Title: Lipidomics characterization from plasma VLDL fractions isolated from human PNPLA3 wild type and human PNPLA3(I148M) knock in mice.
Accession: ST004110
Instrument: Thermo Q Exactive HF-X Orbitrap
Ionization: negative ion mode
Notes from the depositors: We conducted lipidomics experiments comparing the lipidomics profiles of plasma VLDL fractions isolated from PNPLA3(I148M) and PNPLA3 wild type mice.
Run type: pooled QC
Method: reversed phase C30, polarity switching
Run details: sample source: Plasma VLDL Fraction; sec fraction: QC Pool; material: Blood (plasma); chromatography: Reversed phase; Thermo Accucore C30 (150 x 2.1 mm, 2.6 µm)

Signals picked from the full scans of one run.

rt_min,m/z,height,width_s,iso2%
12.61,1098.5123,1.5e5,8,-
12.61,427.1567,1.3e5,8,-
12.61,815.6056,9.5e4,9,-
12.61,827.0105,8.9e4,6,-
12.62,843.5534,9.6e4,5,-
12.62,567.5372,8.7e4,15,-
12.64,652.8294,1.7e5,38,-
12.64,329.1584,9.0e4,12,-
12.65,616.8706,1.5e5,30,-
12.65,397.3690,1.2e5,10,-
12.65,792.5568,1.1e5,5,-
12.67,212.9106,1.7e5,23,-
12.67,249.0145,1.1e5,5,-
12.67,212.9648,8.8e4,9,-
12.68,920.5656,2.6e5,11,-
12.68,654.8263,2.1e5,143,-
12.68,249.9639,1.7e5,7,-
12.68,838.9489,1.1e5,19,-
12.70,249.2190,1.2e5,5,-
12.70,383.3535,8.8e4,9,-
12.73,236.1057,1.0e5,34,-
12.73,548.9487,8.6e4,10,-
12.74,249.0021,3.4e5,19,-
12.74,247.7950,9.9e4,28,-
12.76,584.9066,3.4e5,95,-
12.76,649.5539,2.4e5,18,-
12.76,540.9242,1.4e5,38,-
12.76,794.5325,1.2e5,11,-
12.76,358.0861,1.1e5,14,-
12.77,500.4394,2.8e5,13,-
12.77,793.6303,2.5e5,28,-
12.77,1000.5075,1.9e5,14,-
12.77,548.8833,1.4e5,9,-
12.77,1165.9878,1.2e5,11,-
12.77,658.8200,1.1e5,20,-
12.77,566.8928,1.1e5,17,-
12.77,638.8133,1.0e5,40,-
12.79,1006.5248,3.1e5,14,-
12.79,583.5300,3.0e5,14,-
12.79,538.9269,2.3e5,60,-
12.79,513.4518,2.1e5,16,-
12.79,886.5774,2.1e5,10,-
12.79,1068.4944,1.8e5,11,-
12.79,1628.1098,1.6e5,7,-
12.79,864.5781,1.6e5,10,-
12.79,860.5219,1.4e5,11,-
12.79,329.1586,1.0e5,9,-
12.79,497.4401,9.8e4,12,-
12.79,574.8197,8.4e4,7,-
12.80,200.8910,3.4e5,9,-
12.80,200.8969,2.2e5,11,-
12.80,802.1539,2.1e5,9,-
12.80,457.3891,2.0e5,11,-
12.80,224.8820,1.9e5,55,-
12.80,610.8431,1.4e5,53,-
12.80,480.9602,1.1e5,22,-
12.80,530.9339,1.1e5,10,-
12.80,644.9612,9.8e4,16,-
12.80,1833.9322,9.6e4,12,-
12.80,743.5968,9.1e4,19,-
12.80,230.0974,9.0e4,24,-
12.80,469.4267,8.8e4,19,-
12.80,508.8692,8.7e4,9,-
12.82,536.8645,3.1e5,5,-
12.82,485.4206,2.8e5,11,-
12.82,932.5196,2.8e5,11,-
12.82,909.5520,2.5e5,7,-
12.82,916.5428,2.0e5,6,-
12.82,458.8951,1.9e5,12,-
12.82,224.8834,1.9e5,5,-
12.82,466.9450,1.7e5,12,-
12.82,505.9041,1.4e5,11,-
12.82,852.9643,1.3e5,12,-
12.82,1075.5154,1.3e5,14,-
12.82,569.5141,1.2e5,9,-
12.82,216.1178,1.2e5,60,-
12.82,343.1740,1.1e5,9,-
12.82,290.1196,1.1e5,41,-
12.82,803.9942,1.0e5,8,-
12.82,509.4945,9.5e4,19,-
12.82,532.9320,9.3e4,10,-
12.83,330.1121,3.1e5,29,-
12.83,618.8681,3.0e5,73,-
12.83,556.5012,2.7e5,12,-
12.83,584.5334,1.6e5,12,-
12.83,253.1447,1.6e5,11,-
12.83,1586.1390,1.4e5,7,-
12.83,1629.1142,1.4e5,8,-
12.83,642.8079,1.3e5,32,-
12.83,576.8825,1.3e5,40,-
12.83,573.8916,1.2e5,24,-
12.83,474.9079,1.1e5,8,-
12.83,1136.4809,1.0e5,10,-
12.83,540.8341,8.8e4,9,-
12.84,953.5617,1.7e5,11,-
12.84,287.0697,1.4e5,26,-
12.84,584.8418,1.4e5,8,-
12.84,749.5821,1.3e5,9,-
12.84,470.9132,1.2e5,11,-
12.84,428.9640,9.1e4,5,-
